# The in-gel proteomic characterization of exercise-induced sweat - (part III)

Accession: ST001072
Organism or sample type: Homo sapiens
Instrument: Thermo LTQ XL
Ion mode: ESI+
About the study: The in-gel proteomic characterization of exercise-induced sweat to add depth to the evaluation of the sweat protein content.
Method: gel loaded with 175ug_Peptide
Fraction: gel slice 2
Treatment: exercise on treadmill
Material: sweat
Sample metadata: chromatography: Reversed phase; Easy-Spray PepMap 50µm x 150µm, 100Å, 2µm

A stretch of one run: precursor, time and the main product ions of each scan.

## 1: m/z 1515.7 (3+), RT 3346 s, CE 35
mz,intensity
627.4,42
1207.6,31
1236.9,31
1408.7,32
1486.8,42
1493.3,50
1494.0,100
1495.4,77
1497.2,50
1586.0,51
1616.2,39
1660.5,96
1783.9,61
1937.9,70

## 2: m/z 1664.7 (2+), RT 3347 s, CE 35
mz,intensity
779.3,22
1318.2,26
1371.7,30
1422.6,36
1434.1,42
1504.6,23
1528.1,42
1613.1,100
1616.5,30
1632.9,28
1643.7,80
1645.8,71
1646.8,29
1957.5,50

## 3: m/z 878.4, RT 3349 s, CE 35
mz,intensity
763.8,14
764.5,7
765.4,19
818.9,8
831.8,17
833.3,9
834.2,8
840.2,8
842.0,19
850.3,33
857.9,10
859.3,25
860.3,100
861.5,39

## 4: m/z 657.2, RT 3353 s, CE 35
mz,intensity
366.2,14
538.2,6
542.9,13
562.7,12
610.7,6
613.2,11
619.0,8
620.8,19
628.5,6
636.2,10
637.1,11
638.0,10
639.0,100
640.1,7

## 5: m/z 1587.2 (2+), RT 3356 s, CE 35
mz,intensity
1424.2,34
1438.6,49
1506.0,53
1538.9,49
1540.8,30
1560.2,34
1566.0,30
1572.1,36
1656.6,41
1700.0,47
1827.8,40
1829.4,41
1883.6,100
1964.1,52

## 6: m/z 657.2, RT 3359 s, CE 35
mz,intensity
204.0,13
366.1,46
521.0,14
543.2,19
562.8,16
610.8,18
613.0,27
619.1,13
620.5,13
621.1,30
637.0,27
638.2,32
639.0,100
639.7,39

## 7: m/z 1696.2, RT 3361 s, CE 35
mz,intensity
877.7,57
1153.7,58
1278.7,29
1377.3,47
1378.9,41
1409.5,33
1575.8,27
1606.0,27
1626.9,62
1653.4,100
1654.9,55
1659.7,31
1677.0,88
1678.7,57

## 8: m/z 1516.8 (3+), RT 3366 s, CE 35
mz,intensity
954.8,39
1481.3,47
1496.4,80
1498.4,54
1502.2,49
1600.7,42
1645.0,78
1679.0,100
1700.7,71
1768.0,72
1780.5,46
1826.3,36
1868.5,40
1934.1,55

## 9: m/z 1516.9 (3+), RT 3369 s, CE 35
mz,intensity
1056.3,36
1155.5,29
1267.8,39
1389.2,29
1437.8,25
1445.5,24
1480.1,65
1499.1,31
1587.5,34
1592.3,28
1666.5,100
1693.3,29
1769.5,32
1994.7,22

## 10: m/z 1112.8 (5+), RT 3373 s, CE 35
mz,intensity
836.7,18
997.8,33
1066.2,21
1068.3,20
1075.7,18
1076.6,31
1091.9,38
1093.1,20
1094.3,100
1201.9,36
1225.0,58
1281.9,19
1327.2,18
1437.8,18

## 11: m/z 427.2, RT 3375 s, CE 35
mz,intensity
291.0,6
333.1,8
347.0,5
381.2,9
383.0,15
384.1,5
385.9,9
386.9,5
391.0,17
397.0,7
407.0,18
408.5,45
409.2,100
410.1,11

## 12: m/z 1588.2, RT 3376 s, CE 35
mz,intensity
1269.3,13
1296.9,13
1321.1,12
1451.6,11
1481.0,15
1507.7,11
1533.7,21
1541.4,27
1554.7,12
1556.3,100
1557.2,66
1561.6,17
1568.8,21
1570.1,22

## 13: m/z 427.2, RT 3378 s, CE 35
mz,intensity
333.1,10
367.8,6
369.1,6
381.2,6
383.1,13
383.9,10
385.0,6
385.9,12
391.2,10
407.3,12
408.5,38
409.2,100
410.0,15
426.9,8

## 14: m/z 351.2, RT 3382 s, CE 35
mz,intensity
209.2,5
223.1,7
225.2,7
227.1,5
237.0,6
275.3,10
281.2,10
291.1,9
293.1,9
305.2,8
309.2,7
315.2,15
323.3,6
333.2,100

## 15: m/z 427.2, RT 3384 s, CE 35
mz,intensity
299.1,7
313.2,5
332.9,6
355.1,4
367.8,5
382.1,5
383.1,14
384.0,4
385.4,6
391.3,11
399.1,8
407.0,6
408.4,33
409.2,100

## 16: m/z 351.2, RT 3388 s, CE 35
mz,intensity
209.2,9
225.1,7
249.1,6
263.3,7
275.1,12
281.2,10
291.1,9
293.2,9
305.3,9
307.2,7
310.0,6
315.3,14
323.0,9
333.1,100

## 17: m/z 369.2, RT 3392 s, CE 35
mz,intensity
209.1,5
241.2,5
243.1,9
259.2,5
311.3,5
315.2,4
323.2,7
328.1,7
333.2,25
349.2,5
350.6,10
351.2,100
352.1,6
368.9,5

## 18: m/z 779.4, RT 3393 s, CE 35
mz,intensity
480.2,9
534.4,10
647.2,8
664.5,20
666.3,15
733.2,10
735.0,21
741.1,9
742.9,20
743.7,12
751.5,12
758.7,11
761.1,100
762.4,28

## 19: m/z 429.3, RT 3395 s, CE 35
mz,intensity
335.2,6
341.0,33
383.1,6
385.1,13
386.0,8
387.7,6
388.8,7
391.0,6
392.8,7
400.6,6
409.1,9
410.2,28
411.1,100
412.1,15

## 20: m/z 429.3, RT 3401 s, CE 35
mz,intensity
341.1,18
383.2,6
385.2,6
392.5,4
393.2,7
408.4,4
409.5,13
410.3,57
411.3,100
412.3,5

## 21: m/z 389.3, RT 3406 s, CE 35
mz,intensity
271.1,17
317.3,7
335.3,36
353.2,100
371.2,95

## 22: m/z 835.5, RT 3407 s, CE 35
mz,intensity
429.3,100
799.3,7
816.8,10
817.6,17

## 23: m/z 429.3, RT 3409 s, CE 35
mz,intensity
335.0,9
341.0,34
369.1,7
383.1,5
385.2,11
392.3,7
393.2,13
401.2,5
408.0,4
409.3,15
410.3,72
411.2,100
412.0,15
428.9,6

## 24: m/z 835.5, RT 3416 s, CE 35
mz,intensity
428.8,7
429.4,100
721.1,12
791.3,5
797.0,7
799.2,21
815.1,13
816.5,20
817.5,54

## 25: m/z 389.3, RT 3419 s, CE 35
mz,intensity
271.2,13
317.2,6
335.2,31
353.2,100
370.5,14
371.2,99
372.1,5

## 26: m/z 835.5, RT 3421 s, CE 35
mz,intensity
429.3,100
721.0,9
797.1,6
799.2,14
814.9,6
817.2,54

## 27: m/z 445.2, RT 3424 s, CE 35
mz,intensity
409.2,7
427.2,100
444.9,4

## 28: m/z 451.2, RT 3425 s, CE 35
mz,intensity
395.2,10
405.0,5
407.1,5
415.1,6
423.1,4
431.0,8
433.1,100
434.1,6
450.9,4

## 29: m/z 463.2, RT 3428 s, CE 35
mz,intensity
369.0,6
389.5,8
403.0,5
417.3,5
419.0,12
420.0,6
421.9,8
425.2,13
426.9,19
435.1,8
443.0,15
444.5,33
445.2,100
446.2,10

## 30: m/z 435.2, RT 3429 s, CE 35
mz,intensity
183.1,19
375.5,7
378.2,16
379.2,54
389.3,8
391.3,15
392.2,9
393.7,19
399.2,19
415.1,30
416.4,48
417.1,100
418.1,13
435.0,8

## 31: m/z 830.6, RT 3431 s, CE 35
mz,intensity
694.0,12
716.0,18
742.0,10
770.9,14
783.9,19
786.1,19
791.9,17
794.1,69
795.2,16
799.8,10
809.9,19
811.0,18
811.8,74
812.8,100

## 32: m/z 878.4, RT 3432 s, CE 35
mz,intensity
764.2,15
765.3,23
779.4,13
831.9,14
833.6,9
840.0,10
842.1,29
843.3,9
850.3,23
857.8,20
858.8,14
859.7,50
860.6,100
861.6,39

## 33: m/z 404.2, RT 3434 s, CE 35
mz,intensity
317.2,7
342.1,12
348.2,6
358.2,7
359.1,11
360.1,9
363.0,15
367.1,8
376.1,10
385.2,40
386.2,100
387.1,33
388.0,14
389.0,17

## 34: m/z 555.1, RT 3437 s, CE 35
mz,intensity
429.4,17
451.4,13
500.2,11
501.3,10
509.1,9
510.3,7
511.2,14
517.2,10
518.3,35
519.2,100
526.5,8
535.1,11
536.3,41
537.2,89

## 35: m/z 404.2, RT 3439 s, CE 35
mz,intensity
342.3,7
347.8,7
358.1,7
359.1,7
360.1,13
363.0,15
367.2,8
368.1,10
383.7,8
385.2,38
386.2,100
387.1,24
388.0,21
389.0,13

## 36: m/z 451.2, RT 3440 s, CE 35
mz,intensity
356.9,5
393.1,5
395.3,13
405.2,6
407.2,5
415.3,7
423.3,5
431.0,8
433.1,100
434.1,10

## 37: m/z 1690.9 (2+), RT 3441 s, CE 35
mz,intensity
1489.4,20
1553.7,26
1570.6,27
1603.4,23
1604.2,27
1621.9,30
1633.3,37
1635.1,32
1637.7,48
1661.7,19
1663.3,31
1871.6,20
1877.8,20
1909.9,100

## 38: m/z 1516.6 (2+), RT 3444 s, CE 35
mz,intensity
1142.2,39
1170.6,67
1361.6,39
1419.2,44
1434.8,60
1442.0,67
1477.5,49
1479.8,72
1492.2,55
1497.6,100
1585.0,90
1641.9,53
1749.8,41
1783.8,47

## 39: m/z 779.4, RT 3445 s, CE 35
mz,intensity
480.3,12
551.3,13
664.4,23
666.3,15
719.6,13
735.1,14
741.1,11
742.6,11
743.3,23
751.4,20
759.2,17
760.3,17
761.2,100
762.4,48

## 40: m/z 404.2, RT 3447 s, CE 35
mz,intensity
319.4,5
330.2,7
342.2,8
358.1,6
362.3,10
363.0,15
367.3,7
376.1,10
383.5,7
385.1,41
386.1,100
387.1,32
388.0,23
389.0,15

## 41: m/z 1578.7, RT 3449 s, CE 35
mz,intensity
728.4,28
903.5,30
1043.4,29
1121.9,29
1190.6,40
1325.7,29
1410.3,35
1499.9,32
1541.5,31
1550.6,40
1556.5,53
1558.0,73
1560.3,100
1561.0,41

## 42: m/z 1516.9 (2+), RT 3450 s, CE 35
mz,intensity
1093.5,61
1117.5,57
1385.6,71
1402.2,84
1451.5,60
1492.3,64
1498.1,100
1499.4,98
1567.2,71
1779.4,61
1794.6,72
1861.5,76
1904.6,59
1979.6,56

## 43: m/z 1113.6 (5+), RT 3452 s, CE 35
mz,intensity
836.8,42
932.5,43
951.4,82
959.1,58
1077.1,62
1083.6,41
1094.8,93
1095.5,66
1196.8,42
1224.9,100
1225.7,55
1253.4,48
1282.0,40
1437.7,61

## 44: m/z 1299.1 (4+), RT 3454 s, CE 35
mz,intensity
1058.4,30
1083.4,23
1102.0,23
1207.9,25
1241.1,23
1245.4,28
1246.3,23
1254.2,26
1262.0,67
1280.6,100
1281.2,25
1353.9,30
1453.0,24
1473.6,25

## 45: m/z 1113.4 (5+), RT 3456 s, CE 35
mz,intensity
959.1,64
1053.7,42
1068.2,35
1094.5,100
1095.4,53
1172.1,36
1192.3,45
1196.3,62
1201.7,43
1221.0,38
1224.8,60
1225.5,38
1281.8,55
1334.5,35

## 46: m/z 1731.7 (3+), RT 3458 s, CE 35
mz,intensity
791.4,40
1333.4,43
1374.9,43
1522.0,71
1538.4,37
1645.7,100
1685.7,68
1694.8,80
1706.1,72
1708.9,45
1711.3,81
1713.6,73
1849.9,48
1885.4,62

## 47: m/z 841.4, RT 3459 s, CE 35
mz,intensity
502.4,9
631.3,10
649.4,11
727.0,12
797.1,15
803.1,8
804.6,20
805.4,16
806.3,11
820.7,9
821.6,9
822.4,29
823.3,100
824.4,51

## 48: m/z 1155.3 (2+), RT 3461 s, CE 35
mz,intensity
983.5,21
1039.1,21
1091.5,21
1096.5,20
1100.6,30
1118.7,75
1124.8,24
1130.9,26
1132.7,30
1135.1,49
1136.6,100
1137.4,71
1140.8,23
1250.3,20

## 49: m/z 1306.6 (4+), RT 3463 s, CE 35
mz,intensity
1062.0,36
1113.4,24
1269.4,46
1270.3,49
1275.5,25
1279.5,22
1286.7,58
1288.1,100
1288.9,23
1452.4,26
1608.2,26
1651.0,30
1680.5,24
1950.9,21

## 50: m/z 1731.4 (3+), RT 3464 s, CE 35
mz,intensity
717.4,49
1071.2,50
1449.8,79
1521.5,48
1631.2,90
1676.9,54
1690.0,55
1694.5,65
1703.4,97
1705.3,99
1710.1,100
1711.1,46
1712.1,55
1712.8,89

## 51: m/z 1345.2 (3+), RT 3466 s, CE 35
mz,intensity
1100.0,29
1259.4,38
1301.9,29
1303.7,28
1308.4,29
1312.8,27
1315.9,27
1322.5,26
1324.4,100
1326.5,89
1327.3,63
1328.4,43
1670.1,30
1921.4,27

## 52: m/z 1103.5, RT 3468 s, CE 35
mz,intensity
447.4,16
534.4,41
647.4,23
874.1,43
874.7,86
952.7,15
989.2,17
1066.7,34
1067.4,26
1073.3,14
1083.1,17
1084.7,90
1085.6,100
1086.5,51

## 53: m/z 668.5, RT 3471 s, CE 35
mz,intensity
229.1,10
257.2,8
350.3,9
351.3,11
368.3,56
396.3,23
414.3,14
465.3,8
467.3,48
485.3,74
493.4,21
632.4,4
649.9,21
650.5,100

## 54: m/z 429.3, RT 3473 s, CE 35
mz,intensity
315.8,8
328.6,7
341.1,32
357.4,10
369.3,7
383.2,9
384.3,5
385.1,15
393.1,13
394.2,6
401.2,22
410.2,37
411.2,100
412.2,18

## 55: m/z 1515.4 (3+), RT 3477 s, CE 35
mz,intensity
1175.7,33
1258.8,29
1391.1,47
1461.5,50
1468.8,36
1479.8,30
1488.8,30
1497.3,63
1498.1,100
1598.3,42
1704.3,54
1735.2,29
1755.8,32
1823.9,29

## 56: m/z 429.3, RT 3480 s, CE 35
mz,intensity
326.3,7
341.0,40
370.2,8
383.2,10
384.4,9
385.3,21
386.3,7
392.3,10
393.3,15
401.2,17
409.1,8
410.4,67
411.2,100
412.1,19

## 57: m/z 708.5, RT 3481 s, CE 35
mz,intensity
408.3,6
420.4,46
551.4,22
628.4,5
646.5,100
648.6,9
672.3,5
689.8,8
690.5,59
691.4,5

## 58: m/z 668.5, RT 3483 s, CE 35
mz,intensity
229.1,7
257.1,5
351.3,8
368.4,33
396.3,14
414.4,8
465.4,6
467.3,37
485.4,50
493.3,14
632.4,10
649.5,11
650.5,100
651.5,7

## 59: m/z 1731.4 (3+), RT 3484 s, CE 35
mz,intensity
989.4,45
1181.9,34
1308.2,35
1411.4,42
1469.2,36
1470.7,43
1686.9,52
1695.2,84
1703.9,39
1708.9,79
1711.7,33
1712.7,100
1846.8,41
1936.1,39

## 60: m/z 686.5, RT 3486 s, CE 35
mz,intensity
640.2,4
642.5,5
650.3,6
651.2,5
667.6,14
668.4,100
669.3,14
